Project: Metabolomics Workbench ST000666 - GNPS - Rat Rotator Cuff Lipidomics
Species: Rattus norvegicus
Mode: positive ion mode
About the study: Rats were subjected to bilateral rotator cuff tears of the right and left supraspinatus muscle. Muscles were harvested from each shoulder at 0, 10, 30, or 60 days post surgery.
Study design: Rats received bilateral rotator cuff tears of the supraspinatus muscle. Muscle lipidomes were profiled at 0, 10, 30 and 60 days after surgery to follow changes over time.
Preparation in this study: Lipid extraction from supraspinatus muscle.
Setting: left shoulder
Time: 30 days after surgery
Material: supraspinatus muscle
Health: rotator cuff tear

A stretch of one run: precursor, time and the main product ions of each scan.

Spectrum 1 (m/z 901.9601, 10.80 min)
600.505   5;
601.520   18;
602.521   37;
603.535   29;
604.537   24;
605.550   15;
607.571   5;
631.566   43;
884.777   10;
887.803   100

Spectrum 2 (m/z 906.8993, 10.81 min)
603.536   30;
604.538   89;
605.542   100;
606.553   67;
607.557   74;
608.570   28;
609.573   29;
632.570   7;
633.574   10;
889.814   7

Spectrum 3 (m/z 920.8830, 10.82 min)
592.539   19;
603.536   21;
604.539   53;
605.543   34;
606.554   8;
618.553   13;
619.565   46;
620.571   100;
621.573   66;
632.570   10

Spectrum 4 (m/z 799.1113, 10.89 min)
217.017   44;
411.046   100;
563.538   3;
587.065   6;
589.552   57;
605.038   3;
605.076   35;
619.561   71;
685.613   27;
799.106   13

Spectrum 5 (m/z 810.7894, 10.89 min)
184.073   18;
217.018   38;
411.046   85;
537.523   100;
589.558   31;
605.074   22;
619.566   37;
685.616   15;
793.767   11;
810.796   26

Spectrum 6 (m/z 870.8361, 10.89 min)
184.073   12;
411.047   24;
537.523   87;
581.541   13;
582.546   17;
589.550   15;
605.075   12;
619.571   15;
810.598   100;
810.786   18

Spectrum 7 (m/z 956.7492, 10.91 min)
599.503   21;
603.535   72;
607.565   26;
617.551   55;
619.566   70;
621.582   46;
655.566   42;
659.597   43;
918.845   100;
939.838   39

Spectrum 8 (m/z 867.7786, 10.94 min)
579.534   25;
580.538   26;
865.038   1;
867.788   100

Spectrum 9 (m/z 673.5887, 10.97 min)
243.208   2;
287.273   2;
305.244   4;
369.352   100;
668.580   3;
668.638   13;
673.589   98

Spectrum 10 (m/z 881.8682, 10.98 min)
551.503   3;
552.509   6;
579.536   56;
580.539   100;
607.567   24;
608.571   54;
673.592   4

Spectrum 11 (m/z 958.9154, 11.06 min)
575.504   46;
601.520   57;
603.535   20;
631.566   10;
657.582   18;
659.598   77;
661.613   100;
685.614   51;
687.629   13;
941.856   22

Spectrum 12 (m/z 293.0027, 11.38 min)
146.873   78;
148.889   61;
193.021   13;
232.983   43;
235.067   24;
250.994   63;
259.065   100;
269.005   87;
287.015   14;
293.004   17
